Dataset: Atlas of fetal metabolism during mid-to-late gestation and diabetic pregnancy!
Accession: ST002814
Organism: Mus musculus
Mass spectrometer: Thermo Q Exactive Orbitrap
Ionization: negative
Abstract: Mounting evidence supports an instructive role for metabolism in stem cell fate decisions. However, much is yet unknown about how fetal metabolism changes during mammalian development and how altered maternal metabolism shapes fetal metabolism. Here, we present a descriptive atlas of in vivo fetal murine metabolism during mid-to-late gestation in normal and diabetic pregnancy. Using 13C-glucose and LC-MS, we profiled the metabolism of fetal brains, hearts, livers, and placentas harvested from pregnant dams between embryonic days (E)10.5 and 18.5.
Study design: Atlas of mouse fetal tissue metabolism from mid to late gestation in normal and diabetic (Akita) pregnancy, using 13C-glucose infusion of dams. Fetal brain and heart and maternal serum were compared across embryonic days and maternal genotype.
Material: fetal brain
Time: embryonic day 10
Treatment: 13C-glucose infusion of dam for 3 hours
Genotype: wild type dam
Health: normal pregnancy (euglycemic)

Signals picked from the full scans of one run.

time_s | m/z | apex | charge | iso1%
356 | 149.044 | 2.1e5 | - | -
356 | 105.018 | 1.2e5 | - | -
356 | 187.108 | 8.4e4 | - | -
356 | 182.955 | 7.3e4 | - | -
356 | 154.946 | 6.5e4 | - | -
356 | 288.021 | 6.2e4 | - | -
356 | 171.076 | 5.4e4 | - | -
356 | 154.047 | 4.0e4 | - | -
356 | 174.954 | 3.7e4 | - | -
356 | 172.045 | 3.7e4 | - | -
356 | 342.042 | 2.9e4 | - | -
356 | 210.043 | 2.3e4 | - | -
356 | 184.951 | 2.3e4 | - | -
356 | 217.071 | 2.1e4 | - | -
356 | 402.093 | 1.8e4 | - | -
356 | 253.995 | 1.8e4 | - | -
356 | 166.060 | 1.6e4 | - | -
356 | 313.003 | 1.5e4 | - | -
356 | 275.935 | 1.3e4 | - | -
356 | 215.103 | 1.2e4 | - | -
356 | 108.028 | 1.1e4 | - | -
359 | 254.015 | 1.7e5 | - | -
359 | 179.034 | 8.9e4 | - | -
359 | 235.953 | 7.2e4 | - | -
359 | 114.068 | 6.6e4 | - | -
359 | 413.135 | 5.5e4 | - | -
359 | 215.092 | 3.9e4 | - | -
359 | 420.144 | 3.5e4 | - | -
359 | 282.084 | 3.5e4 | - | -
359 | 218.030 | 3.2e4 | - | -
359 | 208.934 | 3.0e4 | - | -
359 | 317.111 | 2.9e4 | - | -
359 | 114.058 | 2.8e4 | - | -
359 | 117.065 | 2.8e4 | - | -
359 | 308.012 | 2.2e4 | - | -
359 | 257.924 | 1.6e4 | - | -
359 | 152.020 | 1.5e4 | - | -
359 | 154.024 | 1.5e4 | - | -
359 | 253.031 | 1.4e4 | - | -
359 | 258.014 | 1.4e4 | - | -
359 | 174.946 | 1.3e4 | - | -
363 | 391.154 | 2.2e5 | 1 | 16
363 | 383.122 | 2.2e5 | 1 | 19
363 | 88.039 | 9.6e4 | - | -
363 | 128.009 | 8.5e4 | - | -
363 | 182.895 | 8.2e4 | - | -
363 | 242.040 | 7.6e4 | - | -
363 | 212.022 | 7.3e4 | - | -
363 | 305.011 | 4.8e4 | - | -
363 | 411.089 | 3.8e4 | - | -
363 | 343.062 | 3.7e4 | - | -
363 | 405.103 | 3.2e4 | - | -
363 | 399.096 | 3.1e4 | - | -
363 | 333.012 | 3.0e4 | - | -
363 | 180.039 | 2.8e4 | - | -
363 | 218.022 | 2.7e4 | - | -
363 | 406.902 | 2.2e4 | - | -
363 | 163.039 | 2.2e4 | - | -
363 | 205.082 | 2.2e4 | - | -
363 | 127.998 | 2.2e4 | - | -
363 | 429.150 | 2.0e4 | - | -
363 | 276.054 | 1.9e4 | - | -
363 | 292.047 | 1.8e4 | - | -
363 | 266.124 | 1.7e4 | - | -
363 | 115.052 | 1.6e4 | - | -
363 | 255.034 | 1.5e4 | - | -
363 | 335.901 | 1.5e4 | - | -
363 | 72.992 | 1.2e4 | - | -
366 | 131.045 | 1.0e5 | - | -
366 | 96.976 | 8.3e4 | - | -
366 | 114.042 | 7.0e4 | - | -
366 | 114.087 | 5.3e4 | - | -
366 | 134.986 | 4.5e4 | - | -
366 | 372.093 | 4.0e4 | - | -
366 | 184.894 | 3.6e4 | - | -
366 | 114.069 | 3.4e4 | - | -
366 | 94.969 | 3.0e4 | - | -
366 | 222.043 | 2.8e4 | - | -
366 | 166.017 | 2.7e4 | - | -
366 | 201.087 | 2.3e4 | - | -
366 | 336.060 | 2.3e4 | - | -
366 | 184.953 | 2.2e4 | - | -
366 | 154.013 | 1.7e4 | - | -
366 | 112.039 | 1.3e4 | - | -
366 | 297.152 | 1.2e4 | - | -
369 | 252.108 | 1.5e5 | - | -
369 | 132.029 | 1.1e5 | - | -
369 | 229.047 | 9.2e4 | - | -
369 | 334.991 | 9.0e4 | - | -
369 | 277.086 | 8.5e4 | - | -
369 | 339.192 | 5.8e4 | - | -
369 | 316.980 | 4.8e4 | - | -
369 | 295.083 | 4.3e4 | - | -
369 | 182.996 | 4.1e4 | - | -
369 | 157.013 | 4.1e4 | - | -
369 | 145.060 | 3.0e4 | - | -
369 | 361.174 | 2.9e4 | - | -
369 | 137.985 | 2.8e4 | - | -
369 | 333.995 | 2.5e4 | - | -
369 | 552.258 | 2.3e4 | - | -
369 | 155.020 | 2.3e4 | - | -
369 | 180.129 | 2.3e4 | - | -
369 | 354.082 | 2.2e4 | - | -
369 | 114.018 | 2.1e4 | - | -
369 | 162.039 | 2.0e4 | - | -
369 | 310.129 | 1.6e4 | - | -
369 | 158.081 | 1.3e4 | - | -
372 | 341.171 | 2.1e5 | 1 | 17
372 | 348.086 | 1.6e5 | 1 | 17
372 | 182.988 | 9.1e4 | - | -
372 | 363.153 | 6.5e4 | - | -
372 | 159.076 | 4.8e4 | - | -
372 | 135.024 | 4.1e4 | - | -
372 | 120.065 | 3.8e4 | - | -
372 | 502.276 | 3.1e4 | - | -
372 | 180.059 | 2.8e4 | - | -
372 | 205.070 | 2.4e4 | - | -
372 | 290.068 | 2.2e4 | - | -
372 | 174.076 | 2.2e4 | - | -
372 | 141.066 | 2.2e4 | - | -
372 | 140.001 | 2.1e4 | - | -
372 | 152.533 | 1.9e4 | - | -
372 | 360.142 | 1.8e4 | - | -
372 | 193.071 | 1.8e4 | - | -
372 | 244.118 | 1.7e4 | - | -
372 | 361.125 | 1.5e4 | - | -
375 | 138.039 | 2.3e5 | - | -
375 | 158.117 | 1.8e5 | 1 | 9
375 | 73.028 | 1.1e5 | - | -
375 | 135.011 | 8.1e4 | - | -
375 | 417.151 | 6.7e4 | 1 | 28
375 | 203.103 | 6.0e4 | - | -
375 | 436.121 | 4.8e4 | - | -
375 | 83.012 | 4.6e4 | - | -
375 | 199.108 | 3.6e4 | - | -
375 | 309.046 | 2.8e4 | - | -
375 | 94.990 | 2.8e4 | - | -
375 | 356.119 | 2.4e4 | - | -
375 | 206.102 | 2.3e4 | - | -
375 | 325.143 | 2.1e4 | - | -
375 | 171.999 | 1.8e4 | - | -
375 | 166.033 | 1.5e4 | - | -
375 | 144.102 | 1.4e4 | - | -
379 | 99.044 | 1.4e5 | - | -
379 | 185.006 | 9.5e4 | - | -
379 | 262.129 | 8.7e4 | - | -
379 | 327.159 | 7.9e4 | - | -
379 | 338.003 | 5.6e4 | - | -
379 | 160.097 | 5.5e4 | - | -
379 | 159.040 | 5.1e4 | - | -
379 | 225.037 | 4.5e4 | - | -
379 | 383.203 | 4.2e4 | - | -
379 | 381.223 | 3.2e4 | - | -
379 | 304.101 | 3.0e4 | - | -
379 | 204.087 | 2.7e4 | - | -
379 | 178.107 | 2.6e4 | - | -
379 | 258.074 | 2.6e4 | - | -
379 | 94.970 | 2.6e4 | - | -
379 | 155.993 | 2.6e4 | - | -
379 | 201.124 | 2.3e4 | - | -
379 | 544.307 | 2.2e4 | - | -
379 | 542.328 | 2.1e4 | - | -
379 | 160.060 | 2.1e4 | - | -
379 | 175.024 | 2.0e4 | - | -
379 | 132.065 | 1.6e4 | - | -
379 | 209.066 | 1.5e4 | - | -
379 | 97.026 | 1.5e4 | - | -
382 | 141.016 | 1.3e5 | - | -
382 | 362.102 | 1.2e5 | 1 | 14
382 | 410.177 | 1.1e5 | - | -
382 | 245.114 | 9.8e4 | - | -
382 | 401.123 | 8.9e4 | - | -
382 | 134.987 | 6.5e4 | - | -
382 | 347.058 | 5.7e4 | - | -
382 | 211.038 | 5.2e4 | - | -
382 | 135.034 | 3.9e4 | - | -
382 | 406.182 | 3.8e4 | - | -
382 | 365.119 | 3.1e4 | - | -
382 | 224.998 | 3.0e4 | - | -
382 | 160.023 | 3.0e4 | - | -
382 | 193.034 | 2.2e4 | - | -
382 | 474.208 | 2.0e4 | - | -
382 | 345.103 | 1.9e4 | - | -
382 | 182.976 | 1.9e4 | - | -
382 | 135.022 | 1.8e4 | - | -
382 | 174.991 | 1.8e4 | - | -
382 | 224.056 | 1.8e4 | - | -
382 | 101.034 | 1.7e4 | - | -
382 | 326.072 | 1.6e4 | - | -
382 | 420.025 | 1.6e4 | - | -
382 | 344.132 | 1.6e4 | - | -
382 | 184.968 | 1.5e4 | - | -
382 | 232.093 | 1.4e4 | - | -
385 | 236.077 | 2.4e5 | 1 | 9
385 | 111.019 | 2.2e5 | - | -
385 | 327.056 | 1.7e5 | 1 | 15
385 | 103.002 | 1.4e5 | - | -
385 | 299.073 | 7.8e4 | - | -
385 | 383.113 | 7.7e4 | - | -
385 | 135.046 | 7.5e4 | - | -
385 | 190.013 | 6.9e4 | - | -
385 | 113.023 | 5.3e4 | - | -
385 | 315.092 | 4.5e4 | - | -
385 | 428.103 | 4.4e4 | - | -
385 | 195.074 | 3.1e4 | - | -
385 | 135.033 | 3.1e4 | - | -
385 | 292.068 | 3.1e4 | - | -
385 | 290.061 | 3.1e4 | - | -
385 | 400.109 | 3.0e4 | - | -
385 | 94.989 | 2.9e4 | - | -
385 | 218.066 | 2.3e4 | - | -
385 | 158.045 | 2.2e4 | - | -
385 | 323.078 | 1.9e4 | - | -
388 | 173.081 | 2.3e5 | 1 | 7
388 | 133.013 | 9.9e4 | - | -
388 | 183.027 | 9.6e4 | - | -
388 | 135.023 | 4.3e4 | - | -
388 | 184.934 | 3.4e4 | - | -
388 | 182.931 | 3.3e4 | - | -
388 | 156.942 | 3.0e4 | - | -
388 | 135.007 | 2.0e4 | - | -
388 | 140.964 | 1.9e4 | - | -
391 | 308.995 | 1.7e5 | - | -
391 | 197.021 | 1.3e5 | - | -
391 | 303.058 | 6.1e4 | - | -
391 | 135.013 | 4.3e4 | - | -
391 | 191.055 | 2.9e4 | - | -
391 | 74.992 | 2.6e4 | - | -
391 | 328.924 | 1.5e4 | - | -
395 | 140.918 | 7.6e4 | - | -
395 | 135.070 | 7.2e4 | - | -
395 | 142.916 | 7.2e4 | - | -
395 | 279.052 | 3.7e4 | - | -
395 | 95.004 | 2.9e4 | - | -
395 | 364.984 | 2.3e4 | - | -
395 | 256.059 | 1.7e4 | - | -
395 | 126.030 | 1.2e4 | - | -
398 | 205.037 | 1.3e5 | - | -
398 | 196.073 | 1.1e5 | - | -
398 | 260.980 | 8.3e4 | - | -
398 | 258.982 | 7.5e4 | - | -
398 | 182.955 | 6.9e4 | - | -
398 | 332.859 | 6.3e4 | - | -
398 | 303.001 | 5.5e4 | - | -
398 | 198.071 | 4.0e4 | - | -
401 | 262.995 | 2.2e5 | - | -
401 | 260.997 | 2.1e5 | - | -
401 | 189.003 | 2.1e5 | - | -
401 | 201.076 | 1.3e5 | - | -
401 | 411.082 | 1.2e5 | - | -
401 | 127.025 | 1.1e5 | - | -
401 | 330.861 | 7.6e4 | - | -
401 | 378.097 | 5.4e4 | - | -
401 | 253.883 | 4.7e4 | - | -
401 | 292.004 | 2.9e4 | - | -
405 | 152.882 | 1.5e5 | - | -
405 | 138.874 | 1.3e5 | - | -
405 | 294.993 | 1.0e5 | - | -
405 | 98.991 | 9.4e4 | - | -
405 | 289.908 | 7.9e4 | - | -
405 | 108.901 | 7.3e4 | - | -
405 | 209.014 | 6.5e4 | - | -
405 | 269.014 | 6.4e4 | - | -
405 | 187.091 | 5.8e4 | - | -
405 | 238.007 | 4.8e4 | - | -
405 | 154.879 | 4.3e4 | - | -
405 | 259.058 | 4.1e4 | - | -
405 | 110.925 | 3.3e4 | - | -
405 | 126.902 | 3.3e4 | - | -
405 | 290.006 | 3.0e4 | - | -
405 | 203.055 | 2.6e4 | - | -
408 | 232.924 | 2.3e5 | - | -
408 | 311.911 | 2.2e5 | - | -
408 | 252.941 | 2.0e5 | - | -
408 | 304.015 | 1.8e5 | - | -
408 | 220.057 | 1.7e5 | 1 | 25
408 | 418.111 | 1.7e5 | - | -
408 | 196.064 | 1.6e5 | - | -
408 | 258.920 | 1.6e5 | - | -
408 | 287.911 | 1.6e5 | - | -
408 | 239.003 | 1.6e5 | - | -
408 | 198.953 | 1.5e5 | - | -
408 | 336.898 | 1.4e5 | - | -
408 | 306.012 | 1.4e5 | - | -
408 | 132.953 | 1.4e5 | - | -
408 | 212.927 | 1.4e5 | - | -
408 | 146.865 | 1.3e5 | - | -
408 | 96.921 | 1.3e5 | - | -
408 | 96.972 | 1.3e5 | - | -
408 | 136.876 | 1.3e5 | - | -
408 | 358.125 | 1.2e5 | - | -
408 | 144.868 | 1.2e5 | - | -
408 | 276.931 | 1.2e5 | - | -
408 | 150.885 | 1.2e5 | - | -
408 | 390.885 | 1.1e5 | - | -
408 | 72.942 | 1.1e5 | - | -
408 | 132.945 | 1.1e5 | - | -
408 | 174.946 | 1.0e5 | - | -
408 | 205.074 | 9.6e4 | - | -
408 | 284.049 | 9.5e4 | - | -
408 | 188.092 | 9.3e4 | - | -
408 | 291.065 | 9.3e4 | - | -
408 | 348.087 | 9.0e4 | - | -
408 | 254.938 | 8.9e4 | - | -
408 | 132.065 | 8.6e4 | - | -
408 | 222.064 | 8.6e4 | - | -
408 | 406.901 | 8.5e4 | - | -
408 | 363.022 | 8.4e4 | - | -
408 | 282.119 | 7.4e4 | - | -
408 | 363.971 | 7.2e4 | - | -
408 | 165.836 | 7.2e4 | - | -
408 | 163.839 | 7.1e4 | - | -
408 | 346.890 | 7.0e4 | - | -
408 | 364.888 | 6.9e4 | - | -
408 | 110.897 | 6.9e4 | - | -
408 | 361.974 | 6.4e4 | - | -
408 | 70.945 | 6.2e4 | - | -
408 | 96.955 | 6.0e4 | - | -
408 | 417.179 | 5.9e4 | - | -
408 | 315.904 | 5.8e4 | - | -
408 | 234.930 | 5.4e4 | - | -
408 | 420.108 | 5.3e4 | - | -
408 | 283.029 | 5.0e4 | - | -
408 | 100.970 | 4.8e4 | - | -
408 | 242.103 | 4.7e4 | - | -
408 | 257.924 | 4.4e4 | - | -
408 | 290.905 | 4.2e4 | - | -
408 | 366.885 | 4.1e4 | - | -
408 | 650.137 | 3.8e4 | - | -
408 | 197.957 | 3.6e4 | - | -
408 | 308.009 | 3.4e4 | - | -
408 | 233.923 | 3.1e4 | - | -
408 | 88.003 | 3.1e4 | - | -
408 | 238.987 | 3.1e4 | - | -
408 | 174.040 | 2.9e4 | - | -
408 | 227.103 | 2.7e4 | - | -
408 | 572.078 | 2.6e4 | - | -
408 | 293.997 | 2.4e4 | - | -
408 | 174.076 | 2.4e4 | - | -
411 | 280.103 | 2.1e5 | - | -
411 | 195.009 | 2.1e5 | - | -
411 | 244.022 | 2.1e5 | - | -
411 | 273.101 | 1.7e5 | - | -
411 | 250.093 | 1.6e5 | - | -
411 | 286.123 | 1.5e5 | - | -
411 | 139.983 | 1.4e5 | - | -
411 | 218.940 | 1.4e5 | - | -
411 | 290.088 | 1.3e5 | - | -
411 | 176.055 | 1.2e5 | - | -
411 | 256.113 | 1.2e5 | - | -
411 | 189.087 | 1.2e5 | - | -
411 | 211.973 | 1.1e5 | - | -
411 | 114.029 | 1.1e5 | - | -
411 | 246.046 | 1.0e5 | - | -
411 | 238.960 | 9.8e4 | - | -
411 | 344.074 | 9.7e4 | - | -
411 | 236.962 | 9.5e4 | - | -
411 | 213.970 | 9.4e4 | - | -
411 | 72.008 | 9.3e4 | - | -
411 | 74.023 | 9.2e4 | - | -
411 | 253.103 | 8.6e4 | - | -
411 | 281.107 | 8.5e4 | - | -
411 | 98.939 | 8.5e4 | - | -
411 | 220.937 | 8.5e4 | - | -
411 | 247.050 | 7.6e4 | - | -
411 | 328.061 | 7.4e4 | - | -
411 | 251.096 | 7.2e4 | - | -
411 | 214.048 | 7.0e4 | - | -
411 | 321.049 | 6.6e4 | - | -
411 | 286.070 | 6.1e4 | - | -
411 | 292.089 | 6.0e4 | - | -
411 | 211.083 | 5.3e4 | - | -
411 | 250.050 | 5.0e4 | - | -
411 | 252.099 | 4.7e4 | - | -
411 | 98.955 | 4.7e4 | - | -
411 | 191.066 | 4.5e4 | - | -
411 | 208.923 | 4.4e4 | - | -
411 | 250.060 | 4.1e4 | - | -
411 | 346.071 | 3.8e4 | - | -
411 | 154.927 | 3.7e4 | - | -
411 | 251.053 | 3.5e4 | - | -
411 | 283.113 | 3.3e4 | - | -
411 | 139.014 | 3.0e4 | - | -
411 | 212.055 | 2.7e4 | - | -
414 | 117.018 | 2.0e5 | - | -
414 | 247.040 | 1.4e5 | - | -
414 | 96.958 | 1.3e5 | - | -
414 | 206.030 | 1.3e5 | - | -
414 | 192.050 | 1.2e5 | - | -
414 | 229.048 | 1.1e5 | - | -
414 | 360.086 | 1.1e5 | - | -
414 | 96.980 | 1.1e5 | - | -
414 | 170.832 | 1.0e5 | - | -
414 | 311.108 | 1.0e5 | - | -
414 | 96.971 | 9.3e4 | - | -
414 | 178.005 | 8.7e4 | - | -
414 | 184.060 | 8.7e4 | - | -
414 | 118.083 | 7.6e4 | - | -
414 | 246.019 | 6.3e4 | - | -
414 | 216.029 | 6.2e4 | - | -
